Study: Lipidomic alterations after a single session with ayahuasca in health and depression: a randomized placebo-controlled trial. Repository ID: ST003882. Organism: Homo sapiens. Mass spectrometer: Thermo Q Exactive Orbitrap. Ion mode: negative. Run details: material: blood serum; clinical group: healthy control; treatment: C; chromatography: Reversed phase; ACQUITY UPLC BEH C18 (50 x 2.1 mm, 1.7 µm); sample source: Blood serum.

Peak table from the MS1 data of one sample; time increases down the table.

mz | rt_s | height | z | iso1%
282.948 | 114 | 1.6e5 | - | -
240.945 | 114 | 1.3e5 | - | -
345.016 | 114 | 9.4e4 | - | -
522.952 | 114 | 7.5e4 | - | -
389.182 | 114 | 6.5e4 | - | -
337.236 | 114 | 6.3e4 | - | -
337.965 | 114 | 6.2e4 | - | -
276.943 | 114 | 3.3e5 | - | -
336.910 | 114 | 3.2e5 | 1 | 20
143.991 | 114 | 2.9e5 | - | -
291.008 | 114 | 2.8e5 | - | -
469.029 | 114 | 2.8e5 | - | -
209.004 | 114 | 2.5e5 | - | -
478.934 | 114 | 2.0e5 | - | -
118.970 | 114 | 1.9e5 | - | -
556.857 | 114 | 1.6e5 | 1 | 33
146.972 | 114 | 1.4e5 | - | -
146.960 | 114 | 1.3e5 | - | -
440.949 | 114 | 1.3e5 | - | -
127.996 | 114 | 1.2e5 | - | -
181.010 | 114 | 1.1e5 | - | -
263.013 | 114 | 9.4e4 | - | -
463.013 | 114 | 8.3e4 | - | -
176.984 | 114 | 7.5e4 | - | -
146.918 | 114 | 6.8e4 | - | -
398.927 | 114 | 6.7e4 | - | -
358.946 | 115 | 3.5e5 | - | -
418.913 | 115 | 3.0e5 | - | -
381.009 | 115 | 2.9e5 | 1 | 12
197.963 | 115 | 2.8e5 | - | -
418.967 | 115 | 2.4e5 | - | -
496.890 | 115 | 2.1e5 | - | -
230.028 | 115 | 1.6e5 | - | -
403.000 | 115 | 1.4e5 | - | -
373.010 | 115 | 1.3e5 | - | -
500.916 | 115 | 1.2e5 | - | -
141.061 | 116 | 3.0e5 | - | -
144.028 | 116 | 2.0e5 | - | -
141.026 | 116 | 1.3e5 | - | -
494.908 | 116 | 6.8e4 | - | -
327.000 | 116 | 6.7e4 | - | -
410.162 | 116 | 5.9e4 | - | -
616.823 | 117 | 6.7e4 | - | -
169.123 | 117 | 5.9e4 | - | -
116.929 | 118 | 6.3e4 | - | -
229.108 | 118 | 6.2e4 | - | -
165.056 | 118 | 5.9e4 | - | -
125.900 | 119 | 9.7e4 | - | -
257.052 | 119 | 5.8e4 | - | -
300.912 | 120 | 9.8e4 | - | -
249.150 | 120 | 6.5e4 | - | -
167.071 | 120 | 6.4e4 | - | -
253.144 | 121 | 5.9e4 | - | -
140.973 | 122 | 1.5e5 | - | -
489.277 | 122 | 1.3e5 | - | -
131.035 | 122 | 6.2e4 | - | -
172.950 | 123 | 9.4e4 | - | -
172.952 | 123 | 6.0e4 | - | -
199.053 | 123 | 5.8e4 | - | -
154.995 | 123 | 6.9e4 | - | -
209.067 | 123 | 5.8e4 | - | -
573.805 | 124 | 5.8e4 | - | -
172.966 | 125 | 9.0e4 | - | -
117.019 | 125 | 6.9e4 | - | -
403.197 | 125 | 6.3e4 | - | -
431.229 | 126 | 6.3e4 | - | -
547.863 | 126 | 6.2e4 | - | -
416.884 | 126 | 6.1e4 | - | -
367.885 | 126 | 5.8e4 | - | -
392.851 | 126 | 6.0e4 | - | -
141.063 | 128 | 1.5e5 | - | -
331.176 | 128 | 6.0e4 | - | -
201.150 | 129 | 7.1e4 | - | -
294.179 | 129 | 6.4e4 | - | -
370.923 | 130 | 6.7e4 | - | -
173.045 | 131 | 7.2e4 | - | -
285.207 | 133 | 7.3e4 | - | -
475.854 | 133 | 7.0e4 | - | -
172.950 | 134 | 8.8e4 | - | -
452.873 | 134 | 7.7e4 | - | -
231.087 | 134 | 6.3e4 | - | -
140.973 | 135 | 1.4e5 | - | -
287.150 | 135 | 5.8e4 | - | -
125.900 | 136 | 8.7e4 | - | -
235.921 | 136 | 8.1e4 | - | -
431.229 | 136 | 5.8e4 | - | -
172.950 | 137 | 8.1e4 | - | -
343.176 | 137 | 5.8e4 | - | -
140.974 | 137 | 8.0e4 | - | -
175.954 | 137 | 7.4e4 | - | -
129.019 | 139 | 9.5e4 | - | -
171.066 | 139 | 7.4e4 | - | -
169.123 | 139 | 6.7e4 | - | -
144.028 | 140 | 1.1e5 | - | -
375.166 | 141 | 6.8e4 | - | -
146.918 | 141 | 6.7e4 | - | -
327.254 | 141 | 6.4e4 | - | -
415.234 | 141 | 6.3e4 | - | -
136.017 | 141 | 6.1e4 | - | -
183.033 | 142 | 6.8e4 | - | -
